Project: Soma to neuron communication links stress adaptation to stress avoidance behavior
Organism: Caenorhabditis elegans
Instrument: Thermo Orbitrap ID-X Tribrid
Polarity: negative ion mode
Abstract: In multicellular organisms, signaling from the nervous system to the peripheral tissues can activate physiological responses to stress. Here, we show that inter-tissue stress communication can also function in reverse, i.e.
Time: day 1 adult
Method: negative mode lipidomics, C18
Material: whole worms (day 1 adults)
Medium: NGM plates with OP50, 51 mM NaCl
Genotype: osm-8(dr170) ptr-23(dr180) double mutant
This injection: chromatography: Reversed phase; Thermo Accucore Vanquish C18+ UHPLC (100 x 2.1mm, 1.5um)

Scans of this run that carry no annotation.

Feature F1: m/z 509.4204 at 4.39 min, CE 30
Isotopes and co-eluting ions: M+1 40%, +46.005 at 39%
> 139.9067 , 9
> 199.8460 , 10
> 491.4077 , 10
> 509.4223 , 100

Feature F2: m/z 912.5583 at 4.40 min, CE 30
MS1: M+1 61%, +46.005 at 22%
> 222.9505 , 17
> 279.2328 , 26
> 281.2489 , 100
> 744.0269 , 16
> 838.5236 , 66

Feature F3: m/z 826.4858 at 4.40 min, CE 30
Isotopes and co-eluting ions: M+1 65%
> 93.1079 , 21
> 100.9339 , 25
> 145.0088 , 20
> 176.1470 , 24
> 179.9360 , 23
> 226.9092 , 21
> 281.2489 , 100
> 826.4954 , 78

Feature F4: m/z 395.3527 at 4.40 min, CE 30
> 61.0270 , 13
> 78.9984 , 12
> 83.0375 , 11
> 234.0764 , 13
> 395.3581 , 100

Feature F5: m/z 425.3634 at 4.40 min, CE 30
> 59.0139 , 100
> 118.2467 , 65

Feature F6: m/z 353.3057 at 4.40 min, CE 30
> 58.0704 , 92
> 66.1242 , 94
> 81.7050 , 86
> 94.4157 , 87
> 169.2693 , 99
> 275.6423 , 100

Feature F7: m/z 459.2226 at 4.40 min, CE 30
> 59.0139 , 29
> 119.8765 , 7
> 299.1529 , 11
> 359.1528 , 100
> 459.2290 , 12

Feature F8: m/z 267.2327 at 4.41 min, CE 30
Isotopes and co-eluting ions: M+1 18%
> 184.0253 , 1
> 267.2328 , 100

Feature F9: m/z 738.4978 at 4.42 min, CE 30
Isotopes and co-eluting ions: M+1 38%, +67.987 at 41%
> 272.6280 , 17
> 411.3792 , 20
> 488.9812 , 22
> 738.4904 , 100

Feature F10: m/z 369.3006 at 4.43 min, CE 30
> 59.0139 , 100
> 130.0346 , 29
> 369.2966 , 83

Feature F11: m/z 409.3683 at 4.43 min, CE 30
> 106.7038 , 16
> 131.4483 , 14
> 136.9119 , 14
> 300.8076 , 15
> 409.3741 , 100

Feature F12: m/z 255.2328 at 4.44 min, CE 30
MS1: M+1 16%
> 255.1616 , 1
> 255.2016 , 3
> 255.2328 , 100
> 255.2870 , 1
> 255.3031 , 1

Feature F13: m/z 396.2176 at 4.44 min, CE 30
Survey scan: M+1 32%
> 147.0293 , 1
> 303.1410 , 1
> 352.2286 , 1
> 371.1631 , 1
> 396.2179 , 100

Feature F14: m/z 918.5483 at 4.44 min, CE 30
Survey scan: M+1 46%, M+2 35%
> 111.8685 , 9
> 168.0432 , 21
> 224.0701 , 14
> 257.2302 , 16
> 269.2509 , 9
> 271.2093 , 11
> 285.7108 , 9
> 301.2175 , 68
> 303.2329 , 100
> 304.2368 , 9
> 317.2122 , 37
> 638.9591 , 12
> 826.5114 , 10
> 845.0257 , 9

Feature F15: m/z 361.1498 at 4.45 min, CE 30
> 57.0345 , 21
> 59.0139 , 68
> 152.1543 , 15
> 333.2468 , 17
> 361.1542 , 100

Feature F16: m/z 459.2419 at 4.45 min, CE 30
> 59.0137 , 38
> 61.9885 , 15
> 279.7578 , 8
> 299.1518 , 30
> 331.0213 , 8
> 359.1534 , 100
> 394.6524 , 7

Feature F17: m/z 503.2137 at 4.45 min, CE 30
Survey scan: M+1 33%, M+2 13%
> 59.0138 , 100
> 60.3411 , 88
> 91.7184 , 89
> 123.9612 , 96
> 215.8598 , 88

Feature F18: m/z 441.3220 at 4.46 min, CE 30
> 59.0137 , 100
> 113.0606 , 25
> 381.3342 , 24
> 441.3200 , 23

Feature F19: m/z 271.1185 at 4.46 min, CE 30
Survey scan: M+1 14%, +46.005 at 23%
> 52.0311 , 27
> 59.0139 , 51
> 73.9247 , 29
> 86.1106 , 30
> 87.0087 , 42
> 119.9311 , 28
> 155.0358 , 29
> 168.8342 , 29
> 271.1212 , 100

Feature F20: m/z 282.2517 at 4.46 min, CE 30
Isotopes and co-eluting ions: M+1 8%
> 56.8677 , 5
> 58.6250 , 5
> 63.5658 , 5
> 122.7054 , 5
> 124.4104 , 6
> 242.5101 , 5
> 282.2520 , 100

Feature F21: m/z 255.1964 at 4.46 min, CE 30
> 255.1629 , 1
> 255.2017 , 3
> 255.2328 , 100
> 255.2866 , 1
> 255.3036 , 1

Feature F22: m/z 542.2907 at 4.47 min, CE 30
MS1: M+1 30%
> 61.9885 , 17
> 67.4188 , 9
> 94.2544 , 9
> 112.7270 , 8
> 252.3789 , 11
> 542.2913 , 100

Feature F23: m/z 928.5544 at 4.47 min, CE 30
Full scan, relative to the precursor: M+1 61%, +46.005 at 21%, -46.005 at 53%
> 152.9955 , 20
> 172.0956 , 15
> 222.0476 , 17
> 279.2360 , 19
> 281.2497 , 100
> 309.2028 , 18
> 464.3152 , 41
> 854.5311 , 23

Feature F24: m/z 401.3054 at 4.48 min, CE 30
> 59.0137 , 100
> 113.0610 , 15
> 305.2505 , 57
> 401.3064 , 36

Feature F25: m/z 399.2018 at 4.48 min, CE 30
> 59.0139 , 100
> 191.8771 , 41
> 197.1078 , 45

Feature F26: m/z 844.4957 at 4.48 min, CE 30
> 235.4092 , 41
> 281.2479 , 50
> 283.2641 , 100
> 464.3132 , 79

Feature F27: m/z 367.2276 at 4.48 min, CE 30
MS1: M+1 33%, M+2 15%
> 79.0680 , 4
> 134.1020 , 3
> 141.8476 , 3
> 367.2282 , 100

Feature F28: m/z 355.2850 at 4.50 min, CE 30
> 59.0139 , 100
> 355.2812 , 97

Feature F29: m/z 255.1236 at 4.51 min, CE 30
> 255.1616 , 1
> 255.2016 , 4
> 255.2328 , 100
> 255.3032 , 1

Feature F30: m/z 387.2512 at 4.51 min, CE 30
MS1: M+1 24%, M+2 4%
> 59.0139 , 16
> 59.1164 , 7
> 134.4867 , 8
> 194.4849 , 7
> 305.2497 , 18
> 306.2522 , 100
